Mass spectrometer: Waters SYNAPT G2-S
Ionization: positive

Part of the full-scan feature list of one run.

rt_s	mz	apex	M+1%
836	182.933	2.1e2	-
836	134.942	1.7e2	-
841	185.893	4.7e2	-
841	322.889	4.4e2	-
841	165.922	4.2e2	-
841	216.932	4.0e2	-
841	385.842	3.8e2	-
841	280.095	3.1e2	-
841	248.903	3.0e2	-
841	115.939	2.8e2	-
841	310.937	2.5e2	-
841	386.833	2.3e2	-
841	177.128	1.6e2	-
841	170.981	1.5e2	-
844	251.899	4.2e2	-
844	280.866	3.5e2	-
844	112.977	2.5e2	-
844	227.950	1.4e2	-
849	179.990	2.6e2	-
849	246.888	1.8e2	-
849	327.908	1.5e2	-
849	382.834	1.2e2	-
852	270.905	5.5e2	-
852	197.901	3.9e2	-
852	251.896	2.1e2	-
852	212.938	1.7e2	-
852	394.852	1.1e2	-
855	138.966	3.2e2	-
855	295.874	2.2e2	-
855	234.866	2.0e2	-
855	269.873	1.5e2	-
860	375.849	3.9e2	-
860	297.874	2.7e2	-
860	207.944	2.1e2	-
860	367.891	1.8e2	-
860	197.925	1.7e2	-
864	124.977	2.9e2	-
864	390.816	1.8e2	-
864	172.408	1.5e2	-
868	219.930	3.8e2	-
872	115.966	7.9e2	-
872	177.922	1.2e2	-
876	339.827	1.8e2	-
880	325.052	3.5e2	-
880	233.878	2.1e2	-
